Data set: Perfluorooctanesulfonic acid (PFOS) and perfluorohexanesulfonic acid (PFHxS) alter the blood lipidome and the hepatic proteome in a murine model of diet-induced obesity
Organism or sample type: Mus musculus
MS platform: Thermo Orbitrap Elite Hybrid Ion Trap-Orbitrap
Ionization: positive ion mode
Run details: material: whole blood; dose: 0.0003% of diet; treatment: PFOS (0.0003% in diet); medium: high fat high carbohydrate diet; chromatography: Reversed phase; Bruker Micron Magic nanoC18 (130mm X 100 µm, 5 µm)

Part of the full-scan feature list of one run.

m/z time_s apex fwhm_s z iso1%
1059.251 92 1.9e6 89 - -
677.918 92 1.7e6 38 2 73
655.904 92 1.3e6 38 2 79
633.892 92 1.0e6 49 2 78
1114.326 92 8.8e5 95 - -
651.145 92 8.7e5 113 - -
592.343 92 7.8e5 15 - -
666.926 92 7.5e5 23 - -
1137.245 92 7.5e5 85 1 69
576.410 92 7.2e5 16 - -
741.480 92 6.9e5 12 - -
537.340 92 6.7e5 12 - -
688.940 92 5.5e5 19 - -
966.288 92 5.2e5 68 - -
929.224 95 1.5e7 100 1 83
708.169 95 8.3e6 102 - -
968.246 95 8.4e5 79 - -
1116.327 95 8.2e5 100 - -
788.617 95 5.7e5 83 - -
947.218 95 5.5e5 100 - -
722.185 95 4.4e5 42 - -
610.184 98 2.5e6 56 1 48
857.185 98 1.8e6 25 1 62
630.861 98 1.5e6 74 - -
785.413 98 1.5e6 110 - -
575.126 98 1.4e6 50 - -
593.158 98 1.4e6 97 - -
735.673 98 6.9e5 91 - -
675.440 98 4.9e5 36 - -
559.132 101 3.7e8 16 1 51
554.177 101 2.4e7 14 1 36
563.124 101 8.4e6 14 1 20
519.139 101 8.0e6 16 1 33
537.150 101 4.0e6 14 - -
373.098 101 3.2e6 14 - -
596.198 101 2.9e6 16 1 46
647.166 101 1.5e6 92 - -
359.028 101 1.5e6 123 - -
521.118 101 1.4e6 53 - -
564.359 101 1.2e6 55 - -
742.391 101 1.1e6 110 - -
1022.299 101 8.1e5 70 - -
795.203 101 5.3e5 62 - -
573.147 105 9.1e6 49 1 39
709.149 105 3.7e6 28 1 55
674.887 105 1.1e6 62 - -
1062.253 105 6.8e5 79 - -
529.139 105 4.9e5 26 - -
967.291 105 4.3e5 56 - -
913.193 108 2.2e7 59 1 84
747.450 108 4.1e6 16 1 32
987.211 108 3.8e6 65 1 97
791.476 108 3.6e6 19 1 39
703.424 108 3.5e6 19 1 38
835.502 108 3.1e6 19 1 44
659.397 108 2.3e6 19 1 36
879.528 108 2.0e6 15 1 44
698.469 108 2.0e6 20 1 35
1295.363 108 1.5e6 56 - -
615.371 108 1.4e6 19 - -
923.554 108 1.3e6 15 - -
586.834 108 1.1e6 62 - -
654.442 108 1.1e6 20 - -
705.190 108 9.0e5 33 1 60
962.625 108 8.3e5 18 - -
931.203 108 8.2e5 28 - -
829.440 108 7.8e5 106 - -
718.913 108 7.5e5 65 - -
1135.247 108 5.9e5 81 - -
719.466 108 5.7e5 49 - -
619.098 108 5.5e5 43 - -
786.521 111 3.0e6 18 1 47
830.547 111 2.7e6 18 1 39
742.495 111 2.7e6 20 1 40
874.573 111 1.8e6 23 1 58
702.500 111 1.7e6 18 1 40
746.526 111 1.7e6 18 1 36
658.473 111 1.4e6 20 - -
918.599 111 1.3e6 18 - -
790.552 111 1.2e6 12 - -
751.481 111 1.2e6 15 - -
707.455 111 1.1e6 15 - -
614.447 111 1.1e6 17 - -
663.429 111 1.1e6 15 - -
619.403 111 9.1e5 12 - -
834.578 111 7.8e5 12 - -
631.364 111 7.7e5 86 - -
1086.323 111 7.0e5 68 1 98
950.259 111 6.8e5 62 1 81
806.568 111 6.5e5 98 - -
864.266 111 6.4e5 52 1 76
1057.275 111 6.3e5 59 - -
1017.258 111 6.2e5 79 - -
933.201 111 5.6e5 18 - -
1012.304 111 5.0e5 30 1 93
1072.306 114 1.8e7 49 1 98
908.238 114 1.8e7 40 1 81
980.278 114 1.2e7 42 1 94
924.269 114 7.8e6 48 1 82
1054.296 114 3.2e6 49 1 94
1220.344 114 2.2e6 55 1 117
698.664 114 1.4e6 93 2 99
649.145 114 1.2e6 33 1 50
1294.362 114 1.1e6 56 - -
721.184 114 7.1e5 82 - -
832.240 114 6.8e5 56 - -
736.173 114 6.1e5 90 2 95
1131.294 114 5.5e5 34 1 107
735.173 114 5.3e5 68 - -
781.554 114 5.1e5 96 - -
696.186 114 4.7e5 15 2 107
850.251 117 1.3e7 40 1 69
760.201 117 1.1e7 45 1 61
1151.280 117 6.0e6 106 1 112
1146.325 117 5.9e6 37 1 102
776.232 117 5.6e6 52 1 65
982.256 117 3.2e6 45 1 89
834.220 117 2.7e6 88 1 69
1128.314 117 1.9e6 56 1 94
1296.362 117 1.6e6 49 1 65
756.551 117 9.2e5 109 - -
1023.300 117 7.8e5 61 1 84
697.401 117 7.2e5 62 - -
1056.274 117 5.8e5 56 - -
716.229 117 5.7e5 33 - -
1156.280 121 1.1e6 106 - -
1058.272 121 7.0e5 52 - -
603.158 121 5.8e5 24 - -
824.484 121 5.4e5 40 - -
696.438 121 5.2e5 43 - -
565.323 121 5.1e5 40 - -
1003.243 123 3.8e7 56 1 91
998.288 123 3.3e7 30 1 94
702.214 123 5.3e6 46 1 54
568.192 123 3.0e6 40 1 36
467.102 123 1.7e6 30 1 30
608.848 123 1.5e6 62 2 57
1040.308 123 1.4e6 30 1 100
649.383 123 9.4e5 55 - -
642.210 123 9.2e5 52 1 47
693.410 123 8.4e5 59 - -
628.383 123 7.8e5 43 2 64
611.169 123 5.8e5 30 - -
619.870 123 5.8e5 69 - -
546.353 123 3.5e5 28 - -
628.195 126 1.2e7 36 1 45
964.252 126 6.2e6 86 1 80
547.118 126 3.9e6 18 2 92
658.146 126 2.6e6 18 2 104
560.328 126 2.2e6 56 1 23
621.137 126 2.0e6 18 2 115
608.385 126 1.1e6 59 - -
696.900 126 9.3e5 68 - -
780.458 126 9.2e5 59 - -
473.099 126 8.9e5 18 2 87
501.103 126 8.8e5 18 2 92
520.333 126 8.4e5 52 - -
695.155 126 8.0e5 14 2 125
648.166 126 7.5e5 86 - -
587.337 126 7.2e5 37 - -
672.409 126 6.1e5 36 2 65
594.158 126 6.0e5 92 - -
542.808 126 5.8e5 55 - -
553.830 126 4.9e5 18 - -
575.843 126 4.8e5 28 - -
584.127 129 3.5e6 18 2 94
604.354 129 3.2e6 52 1 30
736.432 129 1.6e6 62 1 42
967.247 129 1.6e6 83 - -
652.874 129 1.4e6 62 2 76
652.411 129 8.3e5 62 - -
670.216 129 7.0e5 46 - -
650.397 129 6.1e5 46 - -
797.152 129 5.6e5 11 - -
556.308 129 4.2e5 16 - -
694.424 129 4.2e5 30 - -
586.304 129 3.7e5 22 - -
633.150 132 4.7e7 62 1 56
510.108 132 7.1e6 21 2 95
648.380 132 3.4e6 55 - -
692.406 132 2.4e6 59 - -
465.083 132 1.3e6 21 2 79
494.173 132 1.1e6 24 - -
516.301 132 1.0e6 59 - -
564.821 132 9.7e5 62 - -
436.090 132 9.6e5 21 1 44
575.096 132 9.4e5 18 - -
501.078 132 6.8e5 16 - -
606.370 132 6.2e5 33 2 85
539.210 132 5.4e5 47 - -
584.357 132 5.3e5 36 - -
502.092 132 5.2e5 21 - -
641.882 132 5.0e5 59 2 69
608.318 132 4.0e5 16 - -
644.862 132 3.8e5 12 - -
564.290 132 3.8e5 16 - -
499.128 135 2.1e7 28 1 27
469.081 135 3.4e6 19 1 24
666.373 135 4.5e5 9 - -
524.371 135 3.9e5 16 - -
